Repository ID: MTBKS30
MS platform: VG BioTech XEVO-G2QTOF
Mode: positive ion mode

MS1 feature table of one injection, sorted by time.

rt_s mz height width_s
300 123.079 3.8e2 3
300 437.265 8.0e2 2
300 553.245 6.6e2 2
300 645.381 6.6e2 1
300 552.233 5.7e2 2
300 553.250 8.6e2 1
300 576.293 6.7e2 3
300 328.237 6.0e2 3
300 735.310 3.8e2 4
300 1467.720 5.3e2 1
300 437.270 7.7e2 3
300 645.363 7.1e2 3
300 576.306 6.7e2 2
300 807.429 5.5e2 1
300 125.095 5.0e2 2
300 366.149 3.9e2 1
300 825.419 1.0e3 2
300 808.421 4.0e2 3
300 442.301 8.7e2 1
300 839.333 5.2e2 3
300 251.176 4.7e2 1
300 187.059 9.3e2 3
300 439.191 7.8e2 1
300 455.276 5.0e2 1
300 608.279 4.8e2 1
300 721.337 5.5e2 2
300 1466.721 5.1e2 1
300 409.270 3.9e2 1
301 723.358 4.9e2 2
301 549.220 4.0e2 3
301 191.144 3.7e2 3
301 811.364 5.2e2 1
301 567.218 4.7e2 2
302 755.342 7.5e2 1
302 327.239 5.6e2 1
302 583.220 4.1e2 1
302 457.303 5.2e2 1
302 811.337 4.5e2 1
302 457.294 8.0e2 2
302 423.286 1.1e3 2
302 421.277 4.5e2 1
302 421.271 4.3e2 1
302 187.055 4.3e2 1
302 590.272 4.8e2 1
302 553.236 4.9e2 1
302 439.286 5.4e2 2
303 590.280 6.8e2 3
303 755.314 6.0e2 2
303 453.260 4.7e2 3
303 624.274 6.8e2 1
303 459.304 5.6e2 1
303 404.186 5.4e2 2
303 721.327 3.8e2 0
303 574.286 3.7e2 1
303 610.294 4.2e2 2
303 453.272 5.4e2 1
303 592.297 1.1e3 3
303 609.289 7.5e2 1
304 583.223 6.1e2 1
304 795.353 6.3e2 1
304 417.245 4.3e2 2
304 435.248 6.6e2 1
304 553.239 3.7e2 1
304 435.255 5.9e2 3
304 423.290 7.7e2 2
304 609.299 6.6e2 1
304 407.255 6.9e2 1
304 552.230 6.3e2 2
304 593.297 4.8e2 1
304 417.241 4.7e2 1
304 590.267 4.3e2 1
304 405.284 4.1e2 1
304 453.262 8.0e2 1
304 363.125 4.1e2 1
305 381.136 8.9e2 4
305 552.240 7.8e2 2
305 407.264 4.4e2 1
305 569.239 7.1e2 3
305 740.352 4.1e2 3
305 535.221 8.6e2 3
305 177.054 7.0e2 4
305 738.353 6.6e2 1
305 795.353 5.1e2 2
305 739.334 8.9e2 1
305 549.211 7.2e2 2
306 459.306 4.7e2 1
306 407.255 4.6e2 0
306 130.966 3.7e2 3
306 592.287 5.9e2 1
306 191.142 4.3e2 1
306 469.262 3.8e2 1
306 567.228 9.9e2 4
306 169.976 4.0e2 3
306 553.247 3.9e2 1
307 535.231 3.7e2 1
308 459.308 4.7e2 2
308 608.286 4.2e2 1
308 439.285 9.4e2 3
308 592.300 4.2e2 1
309 345.299 3.8e2 1
309 441.301 9.8e2 4
309 423.289 8.0e2 3
309 130.967 3.8e2 2
310 177.056 5.2e2 1
310 457.298 7.3e2 3
310 254.154 5.0e2 2
310 471.280 3.8e2 1
310 576.304 4.4e2 1
311 551.226 4.9e2 1
311 453.265 4.3e2 2
311 423.282 4.3e2 1
311 573.266 5.4e2 1
311 267.173 5.7e2 3
311 169.977 3.9e2 1
311 551.235 3.9e2 3
311 536.252 4.8e2 1
311 158.003 6.9e2 6
312 439.288 3.7e2 1
312 536.239 5.6e2 1
312 110.020 4.7e2 2
312 177.054 5.2e2 6
312 569.247 3.9e2 3
312 567.215 3.9e2 2
313 593.277 7.3e2 2
314 550.217 4.1e2 2
314 1130.577 3.9e2 1
314 567.227 5.2e2 4
314 1033.537 4.7e2 1
314 158.005 4.9e2 2
314 573.281 3.9e2 3
314 284.173 3.7e2 1
314 1032.528 8.6e2 1
314 284.169 4.5e2 3
314 111.020 1.0e3 15
314 1210.533 7.1e2 1
314 1214.072 6.2e2 1
314 286.638 5.5e2 2
314 549.204 5.2e2 1
314 567.233 4.6e2 1
314 295.640 3.7e2 1
314 277.632 1.1e3 3
314 635.242 3.7e2 1
314 425.219 3.7e2 1
314 170.089 1.1e3 2
314 1113.568 7.2e2 1
314 612.284 4.3e2 1
314 938.392 3.8e2 1
315 278.129 5.1e2 2
315 912.935 4.7e2 1
315 535.235 4.5e2 1
315 448.218 3.9e2 1
315 295.644 3.8e2 3
315 281.158 3.8e2 1
315 912.418 3.7e2 2
315 425.201 8.2e2 3
315 438.190 5.0e2 1
315 265.159 7.3e2 5
315 585.251 5.9e2 1
315 1130.555 4.1e2 2
315 1212.539 3.9e2 1
315 1054.499 5.6e2 2
315 1219.580 5.5e2 0
315 1214.533 4.6e2 1
315 1214.042 1.1e3 1
315 612.298 6.4e2 1
315 911.929 6.2e2 2
315 549.215 6.0e2 1
315 208.115 3.7e2 2
315 405.189 5.6e2 1
315 646.253 4.3e2 1
315 420.183 4.6e2 2
315 173.095 4.6e2 2
315 125.059 4.6e2 2
315 272.641 3.7e2 1
316 330.624 4.9e2 3
316 1214.029 4.4e2 1
316 1112.536 6.3e2 1
316 776.344 4.1e2 2
316 322.604 3.8e2 1
316 469.252 4.8e2 1
316 1112.573 8.3e2 1
316 912.435 3.7e2 1
316 572.261 4.8e2 2
317 302.185 4.6e2 1
317 1216.594 4.4e2 1
317 112.019 4.8e2 1
317 453.263 4.6e2 2
317 169.976 4.1e2 1
317 158.002 5.8e2 7
317 453.258 4.5e2 1
318 776.345 9.1e2 3
318 370.663 9.7e2 3
319 469.255 6.1e2 1
319 185.082 5.2e2 1
319 381.137 1.0e3 3
320 415.225 6.6e2 1
320 265.158 9.8e2 1
320 585.217 5.9e2 1
320 531.206 7.3e2 3
320 423.255 4.4e2 1
320 549.216 1.1e3 3
320 937.510 1.0e3 2
320 433.236 7.2e2 2
320 548.204 4.2e2 1
320 423.243 3.9e2 1
320 469.261 6.6e2 2
321 1069.485 6.1e2 1
321 421.271 4.5e2 3
321 265.153 4.4e2 1
321 569.230 4.1e2 1
321 531.197 3.7e2 2
321 485.253 9.3e2 4
321 457.298 4.2e2 1
321 487.268 5.0e2 3
321 547.201 9.9e2 3
321 1069.463 4.1e2 2
321 299.164 3.7e2 2
321 565.210 1.1e3 3
321 794.349 7.5e2 1
321 397.131 5.5e2 2
321 740.343 8.8e2 1
321 483.318 4.2e2 1
321 365.142 4.1e2 0
322 265.154 5.1e2 1
322 415.222 4.9e2 1
322 351.158 4.5e2 3
322 469.251 3.8e2 1
322 439.284 7.2e2 3
322 549.207 4.4e2 1
322 485.260 4.4e2 0
322 585.224 1.1e3 2
322 397.124 5.8e2 1
322 533.231 5.4e2 1
322 483.305 4.2e2 1
322 1201.443 3.9e2 1
322 435.245 6.3e2 1
322 151.074 5.6e2 3
322 549.222 3.8e2 0
322 239.180 4.6e2 1
322 608.284 9.0e2 2
322 552.260 3.8e2 1
323 489.285 8.5e2 2
323 443.279 5.4e2 3
323 569.241 5.3e2 1
323 405.281 5.2e2 2
323 472.276 5.0e2 2
323 490.291 3.8e2 1
323 552.241 9.7e2 3
323 533.224 6.7e2 2
323 585.222 5.1e2 1
323 453.261 6.8e2 1
323 267.174 4.7e2 2
323 311.201 3.9e2 1
324 435.247 5.6e2 1
324 489.285 7.1e2 1
324 576.299 8.9e2 4
324 585.241 3.7e2 1
324 552.247 5.4e2 2
324 158.002 5.3e2 3
324 489.279 4.3e2 1
324 806.353 3.9e2 0
325 422.197 5.4e2 1
325 187.096 6.7e2 5
325 794.346 4.4e2 2
325 1367.588 3.9e2 1
325 558.288 8.5e2 3
325 740.329 8.0e2 1
325 709.391 5.0e2 1
325 459.311 6.2e2 1
325 1367.606 4.3e2 1
325 770.399 3.9e2 2
325 812.443 9.6e2 2
325 740.340 5.1e2 1
325 806.346 4.8e2 2
325 253.192 5.2e2 1
325 671.337 5.2e2 1
325 342.157 4.1e2 1
325 559.284 3.8e2 1
326 422.200 8.1e2 3
326 406.280 6.0e2 1
326 619.274 5.1e2 2
326 813.452 4.3e2 1
326 231.049 6.2e2 3
326 749.373 7.8e2 2
326 273.220 6.5e2 1
326 158.004 4.6e2 2
326 805.356 8.1e2 1
326 459.305 5.6e2 1
326 611.310 4.1e2 1
326 255.212 8.7e2 1
326 251.181 4.3e2 1
326 558.282 4.9e2 1
326 610.307 1.0e3 1
326 534.237 5.8e2 1
327 171.101 5.6e2 3
327 127.038 5.3e2 3
327 851.452 4.3e2 2
327 749.360 3.9e2 1
327 483.311 1.1e3 3
327 1336.606 5.7e2 1
327 459.315 5.3e2 1
327 552.222 4.3e2 1
327 253.193 4.1e2 1
327 552.243 5.7e2 1
327 828.438 5.4e2 1
327 535.225 4.0e2 1
327 1335.620 7.6e2 2
327 769.400 5.9e2 1
327 592.305 6.6e2 1
327 187.092 4.0e2 1
327 1336.631 6.5e2 2
327 689.362 5.7e2 1
327 547.184 7.8e2 1
327 410.174 6.2e2 2
327 552.237 8.9e2 1
327 295.103 5.2e2 1
327 449.237 4.2e2 1
328 391.158 8.8e2 2
328 267.177 8.3e2 1
328 265.192 6.5e2 2
328 471.265 7.1e2 1
328 535.231 6.0e2 1
328 1057.523 4.4e2 2
328 425.268 5.9e2 1
328 151.074 3.7e2 1
328 424.288 7.6e2 0
328 137.131 5.8e2 2
328 1138.484 3.9e2 1
328 284.212 3.7e2 2
328 267.174 9.1e2 1
328 1137.467 7.6e2 1
328 293.187 6.7e2 1
328 1040.518 4.7e2 1
328 239.179 9.6e2 3
328 187.099 6.1e2 1
328 409.266 4.6e2 2
328 424.293 8.9e2 1
328 431.223 8.2e2 1
329 487.185 7.6e2 1
329 576.293 7.3e2 1
329 454.262 5.9e2 1
329 265.196 5.4e2 1
329 1053.482 4.8e2 1
329 366.142 4.1e2 2
329 576.280 3.9e2 1
329 494.292 6.0e2 1
329 432.221 4.1e2 1
329 111.019 4.0e2 1
329 1169.444 3.7e2 1
329 469.249 3.7e2 1
329 1367.632 4.6e2 0
329 549.230 3.9e2 1
329 443.312 1.0e3 2
329 1071.493 8.3e2 2
329 171.099 5.8e2 1
329 451.245 4.5e2 1
329 1193.553 6.8e2 1
329 469.256 4.3e2 1
329 425.304 6.9e2 3
329 299.161 5.7e2 1
329 767.394 5.0e2 1
329 576.304 4.1e2 1
329 1368.605 3.8e2 2
329 107.087 3.7e2 1
330 1072.499 4.4e2 3
330 618.261 4.1e2 1
330 1170.463 4.0e2 2
330 127.040 3.7e2 0
330 205.068 3.7e2 1
330 594.289 6.8e2 1
330 1053.487 5.6e2 1
330 1193.576 5.0e2 3
330 1151.442 4.2e2 1
330 1049.464 6.8e2 1
330 1041.555 3.8e2 1
330 469.250 7.1e2 3
330 171.091 4.8e2 1
330 1169.464 3.8e2 0
330 1067.453 6.5e2 2
330 409.165 5.1e2 1
330 567.210 7.1e2 2
330 1071.500 6.4e2 1
330 398.131 6.2e2 3
330 469.262 5.1e2 1
330 1124.517 4.5e2 1
330 1069.484 3.7e2 1
330 443.317 8.2e2 1
330 628.279 5.0e2 3
330 423.283 4.5e2 1
330 765.360 3.8e2 2
331 451.244 6.2e2 2
331 1202.959 5.6e2 1
331 441.304 5.0e2 1
331 639.194 4.5e2 1
331 1493.580 4.3e2 1
331 1162.488 4.2e2 1
331 1105.463 3.8e2 1
331 529.192 1.0e3 4
331 737.338 6.0e2 2
331 1153.468 5.5e2 1
